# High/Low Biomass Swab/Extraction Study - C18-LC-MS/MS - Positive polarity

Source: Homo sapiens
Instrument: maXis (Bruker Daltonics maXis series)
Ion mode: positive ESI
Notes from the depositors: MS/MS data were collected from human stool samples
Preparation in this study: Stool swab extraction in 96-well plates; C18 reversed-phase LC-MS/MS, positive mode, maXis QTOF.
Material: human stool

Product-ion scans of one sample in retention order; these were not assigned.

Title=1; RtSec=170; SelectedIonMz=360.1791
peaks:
163.076 100
105.033 47
217.074 21
279.110 15
123.040 11
303.043 11
163.017 11
288.073 10
342.100 10
153.048 9
174.966 9
234.119 9
186.134 9
307.109 9
343.141 9
109.069 9
197.078 9
299.103 9
161.116 8
164.082 8
273.104 8
299.248 8
245.180 8
170.070 8
220.095 8
265.256 8
86.093 8
174.987 8

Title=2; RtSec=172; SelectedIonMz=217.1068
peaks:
107.085 100
195.052 94
195.075 91
181.054 80
197.012 77
110.068 76
91.055 73
180.006 72
191.104 70
207.063 70
81.067 64
174.085 62
201.084 62
147.992 59
211.012 59
95.088 58
111.044 56
141.095 56
160.992 56
170.021 56
101.067 55
187.077 55
157.118 53
199.096 53
112.048 52
190.088 52
172.103 50
204.058 48

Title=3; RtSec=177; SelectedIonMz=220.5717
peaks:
105.034 100
169.050 59
184.090 58
202.106 58
218.088 58
212.076 57
179.093 55
200.091 55
84.958 53
200.121 53
208.085 48
161.965 47
164.080 47
163.073 45
217.001 45
131.999 44
160.986 44
171.082 43
98.975 42
193.085 42
197.014 42
144.993 39
201.149 39
209.065 39
211.067 39
197.050 38
196.944 37
200.983 36

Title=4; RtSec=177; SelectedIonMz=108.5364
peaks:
98.513 100
97.511 42
97.027 33
86.023 32
89.507 31
88.504 28

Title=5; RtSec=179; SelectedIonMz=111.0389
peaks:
97.028 100
88.024 81
87.004 63
99.012 63
79.022 59
106.036 56
100.031 49
90.008 44
109.038 43
111.040 25

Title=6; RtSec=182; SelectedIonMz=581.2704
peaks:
267.156 100
337.105 58
338.108 16
268.158 16
268.115 14
265.133 11
323.149 11
172.101 10
523.274 8
487.156 8
343.102 8
173.012 7
311.136 7
241.082 6
218.047 6
413.719 6
337.142 6
483.096 6
229.100 6
287.941 6
181.049 6
396.121 6
491.549 6
366.155 5
369.724 5
365.143 5
475.150 5
186.114 5

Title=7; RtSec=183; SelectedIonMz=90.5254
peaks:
88.025 100
79.017 82
79.103 66

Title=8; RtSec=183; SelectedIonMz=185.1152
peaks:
185.115 100
125.095 24
143.998 23
139.112 18
125.985 15
142.021 14
101.061 14
163.035 14
84.964 13
109.027 13
157.031 13
155.059 13
164.059 13
162.004 13
166.988 13
97.993 12
92.987 10
124.033 10
145.119 10
166.103 10
98.977 9
121.103 9
143.863 9
124.048 8
181.024 8
99.969 8
145.933 8
179.988 7

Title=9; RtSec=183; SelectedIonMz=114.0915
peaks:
114.092 100
113.963 40
113.096 18
114.505 7

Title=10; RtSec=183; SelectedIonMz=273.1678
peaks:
273.168 100
155.005 43
123.082 42
238.078 42
229.087 41
243.114 41
169.151 40
201.076 40
197.081 39
258.094 39
116.969 38
210.043 37
220.039 37
232.046 37
109.069 35
204.047 35
227.088 35
239.138 35
195.096 35
225.082 35
251.083 35
125.091 34
200.921 33
226.109 33
271.156 33
244.098 33
242.077 31
182.990 30

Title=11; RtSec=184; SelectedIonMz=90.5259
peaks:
88.022 100
79.017 93
90.522 62
79.526 48
88.526 35
79.514 33
81.521 28
88.324 14

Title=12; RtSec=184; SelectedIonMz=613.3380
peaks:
613.341 100
268.159 49
267.156 48
283.122 14
365.134 14
366.139 11
526.674 11
452.162 11
367.214 10
465.976 10
591.532 10
89.058 9
249.118 9
236.030 9
435.082 9
453.190 9
221.005 9
337.097 9
455.160 9
270.175 8
319.102 8
239.058 8
303.088 8
368.070 8
326.129 8
582.121 8
269.165 8
429.283 8

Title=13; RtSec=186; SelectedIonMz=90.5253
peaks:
88.023 100
90.527 58
79.018 46
88.153 19
88.132 12
79.686 9
80.828 8
88.551 7

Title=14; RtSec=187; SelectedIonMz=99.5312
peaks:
88.025 100
97.025 61
97.989 53

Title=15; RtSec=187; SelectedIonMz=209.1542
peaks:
209.156 100
149.060 87
193.129 59
178.102 47
109.107 46
140.005 45
149.106 44
123.979 41
175.985 41
105.036 40
107.091 40
191.141 39
134.939 36
99.080 35
185.982 35
198.126 35
111.082 34
186.107 34
163.108 34
188.806 34
133.119 33
167.104 31
144.986 31
181.030 30
173.051 29
133.103 28
113.096 27
125.985 27

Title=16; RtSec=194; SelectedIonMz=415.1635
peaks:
415.163 100
245.068 81
263.077 55
209.049 33
227.058 18
228.063 13
239.098 13
193.129 13
212.102 13
196.088 13
102.095 12
298.192 12
261.044 11
149.056 11
264.091 11
392.191 11
103.096 11
153.022 11
277.121 11
198.081 10
223.129 10
240.027 10
413.245 10
107.054 10
213.156 10
351.131 10
413.145 10
367.071 9

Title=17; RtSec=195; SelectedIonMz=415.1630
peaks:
415.161 100
245.070 70
227.059 56
263.080 34
209.046 29
246.070 21
206.119 19
149.069 18
402.162 16
413.153 16
216.087 15
86.096 14
321.146 14
237.103 14
413.261 14
222.983 13
190.807 13
197.050 13
221.019 13
226.103 13
166.085 13
243.133 13
397.207 13
295.128 12
345.096 12
217.071 12
221.087 12
319.151 12

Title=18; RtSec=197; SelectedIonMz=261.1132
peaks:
243.167 100
183.137 86
203.033 81
209.084 76
93.069 67
178.999 66
221.082 61
225.019 61
241.122 61
216.082 59
233.093 59
144.996 56
167.106 56
245.143 55
105.035 53
139.117 53
208.142 53
211.050 52
225.144 52
126.053 51
207.094 51
227.055 50
143.997 47
159.068 46
245.138 46
160.995 45
209.116 45
220.084 44

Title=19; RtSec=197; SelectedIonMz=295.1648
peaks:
295.163 100
121.041 77
165.067 55
181.059 40
118.087 39
169.096 39
215.977 38
206.068 37
201.095 37
189.053 36
133.071 35
129.035 35
259.043 35
105.027 34
139.050 34
270.054 34
137.059 32
245.068 32
277.157 32
157.103 31
165.123 31
223.077 31
278.172 31
218.100 30
180.089 30
250.051 30
137.093 29
221.206 29

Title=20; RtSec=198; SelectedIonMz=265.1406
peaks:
265.144 100
205.124 40
172.098 39
202.055 37
167.111 35
160.997 34
128.064 34
109.098 33
229.075 33
190.061 31
191.106 31
213.038 30
243.018 30
249.147 30
209.117 30
247.148 29
195.049 28
99.116 27
131.074 27
153.004 26
235.084 26
99.047 26
147.079 26
209.081 26
205.085 25
188.002 25
199.104 24
217.244 24

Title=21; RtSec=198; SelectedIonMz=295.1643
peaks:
295.161 100
121.040 77
277.153 45
122.043 37
179.007 36
277.094 36
93.071 34
277.185 32
242.129 32
257.153 32
208.082 31
256.082 31
114.067 30
97.099 30
159.122 30
157.106 29
173.093 29
137.093 29
216.120 29
220.107 28
133.059 28
243.148 28
261.153 28
216.143 27
206.168 26
239.147 26
107.052 26
160.992 25

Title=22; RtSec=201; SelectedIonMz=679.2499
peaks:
365.137 100
337.105 31
366.139 28
338.107 17
367.203 12
367.141 12
339.107 8
365.190 8
245.080 7
337.197 7
346.168 6
575.204 6
368.665 6
368.221 6
169.044 6
467.088 6
268.094 5
375.029 5
399.960 5
437.673 5
443.151 5
572.123 5
576.073 5
364.831 5
214.058 5
388.070 5
235.060 5
311.034 5

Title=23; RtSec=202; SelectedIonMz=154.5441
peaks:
105.034 100
109.102 77
145.017 62
100.990 37
146.022 31
152.042 29
143.034 23
137.094 22
95.051 15
153.041 14
132.040 14
143.080 13
126.062 12
118.972 12
106.038 12
144.037 12
131.972 11
119.002 11
128.147 11
138.103 11
144.009 11
85.064 10
102.989 10
119.083 10
138.180 9
105.070 9
145.115 8
80.102 7

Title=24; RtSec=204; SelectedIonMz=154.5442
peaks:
105.033 100
109.102 68
145.020 40
143.035 34
93.067 22
119.088 21
152.040 20
101.027 18
146.018 18
91.987 18
143.004 18
110.101 17
143.084 16
111.086 16
137.097 16
100.989 15
114.975 14
113.971 14
115.005 14
81.068 13
84.057 13
97.987 11
145.060 11
145.123 7

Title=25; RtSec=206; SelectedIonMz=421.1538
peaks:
421.154 100
229.075 50
211.063 43
247.086 28
149.060 26
211.098 20
233.078 16
212.088 15
231.087 9
212.069 8
167.043 8
112.974 7
105.034 7
231.129 7
298.107 7
309.140 7
210.158 7
375.180 7
213.075 7
257.143 7
386.877 7
387.276 7
171.140 6
197.014 6
251.039 6
290.033 6
405.267 6
181.055 6

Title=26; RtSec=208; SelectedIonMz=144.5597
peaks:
84.959 100
132.040 76
126.098 74
130.978 65
116.996 59
97.988 57
125.093 57
143.053 57
107.085 53
122.024 53
108.093 50
104.006 48
122.041 28

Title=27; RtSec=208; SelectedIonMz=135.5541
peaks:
115.043 100
124.045 98
97.993 68
104.031 45
133.064 45
93.067 38
116.938 37
119.085 35
123.948 34
98.973 34
95.047 31
95.086 28

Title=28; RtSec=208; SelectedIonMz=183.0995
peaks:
97.966 100
183.099 94
164.990 63
159.966 60
105.033 56
123.087 51
171.085 51
160.058 49
85.076 49
169.065 48
159.048 44
162.007 44
172.038 44
138.103 43
125.060 43
120.129 40
137.132 40
137.093 39
164.059 38
167.111 38
140.049 38
155.012 38
165.072 38
107.087 36
123.117 36
147.076 36
126.074 35
142.047 35

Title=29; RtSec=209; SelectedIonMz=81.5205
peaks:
79.019 100
79.517 51

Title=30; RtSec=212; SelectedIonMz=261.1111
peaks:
261.115 100
242.104 27
238.052 24
207.091 20
203.035 18
157.051 18
240.092 17
179.993 17
200.126 16
183.101 16
197.095 15
201.126 15
232.092 15
215.044 15
127.114 14
181.994 14
243.077 14
211.096 14
221.046 14
243.179 14
159.077 14
203.072 14
238.152 14
143.997 13
159.096 13
177.097 13
99.043 13
199.028 13

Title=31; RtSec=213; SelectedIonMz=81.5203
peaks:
79.016 100
79.520 47
75.264 14

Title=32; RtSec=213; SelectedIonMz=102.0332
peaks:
88.023 100
79.017 88
97.029 33
100.034 33
98.036 19
84.960 16
80.032 13

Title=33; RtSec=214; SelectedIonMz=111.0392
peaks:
88.027 100
97.028 92
87.001 90
99.010 57
109.038 49
79.015 43
108.023 41
96.011 40
91.110 35
100.019 35

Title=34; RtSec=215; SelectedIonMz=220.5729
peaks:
179.003 100
160.982 87
209.096 85
149.063 76
178.067 73
209.063 72
105.035 67
175.074 64
199.101 63
208.874 63
197.009 59
202.083 55
198.958 53
114.088 52
139.117 51
172.090 51
202.123 51
161.985 50
203.120 50
97.989 49
160.050 49
210.233 49
185.086 48
205.099 48
155.047 47
157.106 46
105.049 45
201.056 45

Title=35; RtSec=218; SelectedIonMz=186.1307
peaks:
163.114 100
181.131 46
145.103 45
186.127 42
164.117 31
144.000 27
85.065 26
150.045 26
169.120 26
121.061 26
157.034 26
167.109 25
180.019 25
151.074 24
169.088 24
183.090 24
135.083 24
140.118 24
99.969 23
141.127 23
162.009 23
86.058 23
128.093 23
175.058 23
167.974 22
100.989 22
112.039 22
163.939 22

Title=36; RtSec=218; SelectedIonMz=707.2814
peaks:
365.134 100
366.144 40
183.103 10
367.139 9
331.164 9
551.956 9
299.179 9
234.070 8
393.013 8
285.064 8
309.172 8
336.767 8
462.981 8
547.104 8
365.025 7
554.125 7
576.197 7
619.182 7
355.092 7
606.220 7
623.787 7
252.178 7
374.064 7
409.078 7
512.669 7
340.132 7
350.845 7
361.206 7

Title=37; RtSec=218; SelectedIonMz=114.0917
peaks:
114.092 100
96.079 19

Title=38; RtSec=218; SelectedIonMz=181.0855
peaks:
123.045 100
105.033 69
179.082 66
169.013 61
155.074 46
170.999 46
97.993 44
129.938 43
95.059 40
84.966 39
157.061 38
179.039 37
141.957 34
156.140 34
122.107 31
159.967 31
139.002 10

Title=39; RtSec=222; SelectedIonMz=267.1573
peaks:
267.156 100
209.114 49
137.035 37
101.060 35
245.114 34
230.878 33
195.099 31
125.064 31
249.195 30
173.130 28
248.174 28
179.010 28
114.090 27
205.082 26
135.117 25
172.106 25
246.168 25
249.140 24
87.040 23
153.087 23
227.108 23
207.111 22
193.126 22
231.140 22
109.098 20
153.023 20
186.104 20
227.138 19

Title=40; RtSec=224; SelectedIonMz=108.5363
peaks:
97.025 100
87.005 95
92.059 83
80.928 78

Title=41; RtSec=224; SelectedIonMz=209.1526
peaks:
105.033 100
149.057 93
133.101 84
193.160 75
140.049 68
147.117 67
196.144 63
185.993 62
123.084 54
185.086 54
197.061 53
95.088 52
155.084 50
97.989 49
167.044 49
99.043 48
135.126 48
165.159 48
199.096 48
131.048 46
150.028 46
107.088 45
173.054 45
167.999 42
137.099 40
144.094 39
149.080 39
122.100 38

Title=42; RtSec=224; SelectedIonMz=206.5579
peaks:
105.034 100
137.096 65
153.927 61
163.113 59
89.017 58
195.053 56
84.958 55
95.049 55
125.987 55
156.007 54
106.037 50
194.064 48
188.100 45
131.064 43
164.992 43
177.063 43
193.126 43
203.068 43
179.001 43
142.980 42
183.970 40
169.083 39
178.128 39
160.992 39
149.100 36
187.066 34
173.064 31
125.060 29

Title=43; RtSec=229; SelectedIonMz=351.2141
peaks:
351.216 100
109.067 8
141.097 8
129.035 7
305.029 7
283.141 7
159.111 7
183.060 7
277.121 7
130.122 7
235.148 7
105.035 7
153.092 7
97.064 6
193.121 6
349.200 6
238.066 6
210.155 6
267.060 6
181.054 6
335.695 6
213.079 6
334.305 6
151.092 6
113.060 6
219.094 6
225.058 6
228.240 6

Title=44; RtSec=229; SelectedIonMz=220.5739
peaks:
161.000 100
209.060 44
160.055 42
181.005 39
175.116 37
105.030 37
106.036 36
180.025 32
177.066 31
178.967 31
179.001 30
192.089 30
180.113 29
176.141 29
209.087 29
210.118 29
207.042 28
211.061 28
180.001 26
197.042 26
194.943 24
187.063 19
163.070 18
199.062 10
197.014 8
212.134 8
173.096 6

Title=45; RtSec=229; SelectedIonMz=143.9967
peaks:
122.018 100
117.067 84
140.005 81
125.988 76
99.045 73
105.035 73
112.075 70
101.951 69
101.029 67
143.999 65
84.959 64
108.998 64
124.960 63
97.987 62
137.091 62
121.966 51
104.007 50
98.022 49
139.002 45
75.025 44
110.068 43

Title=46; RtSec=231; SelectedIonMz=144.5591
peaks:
125.987 100
131.961 84
84.960 72
104.008 69
122.019 54
142.980 47
97.991 47
105.029 45
137.096 44
98.977 43
121.964 41
117.070 37
126.004 37
127.112 36
136.989 32
128.021 30
97.975 29
102.053 28

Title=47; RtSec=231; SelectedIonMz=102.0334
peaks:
88.022 100
79.017 99
97.028 31
92.038 23
100.037 16
88.064 14
79.933 5
89.875 5

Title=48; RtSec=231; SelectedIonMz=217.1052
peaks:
217.103 100
186.075 48
105.035 30
176.075 28
93.038 28
95.013 28
193.013 28
133.967 27
195.099 26
101.111 26
161.068 25
197.012 25
195.047 24
179.000 23
213.097 23
206.091 23
123.043 23
134.105 23
91.053 22
187.077 22
204.050 22
122.076 21
187.997 20
189.021 20
196.036 20
109.100 20
195.121 20
107.035 19

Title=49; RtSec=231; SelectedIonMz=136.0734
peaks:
136.072 100
133.978 49
124.045 43
104.031 35
109.106 32

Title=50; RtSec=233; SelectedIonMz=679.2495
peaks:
365.136 100
337.102 49
366.137 45
338.105 18
367.139 10
365.182 7
382.155 7
676.818 7
265.055 7
336.190 7
499.119 6
251.092 6
394.188 6
568.666 6
664.261 6
317.094 6
366.401 6
300.132 6
309.094 6
337.210 6
626.192 6
350.085 6
412.200 6
580.533 6
173.117 6
271.074 6
376.062 6
428.179 6

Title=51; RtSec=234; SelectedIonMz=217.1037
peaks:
200.075 100
217.102 35
155.016 30
201.077 29
160.992 19
91.053 18
174.073 17
198.081 17
197.022 16
203.071 15
170.098 15
178.046 14
200.103 14
174.947 14
123.984 14
202.103 13
185.083 12
196.049 12
198.182 12
195.043 12
202.075 12
119.059 11
205.099 11
175.980 11
98.973 10
153.131 10
164.062 10
92.055 10
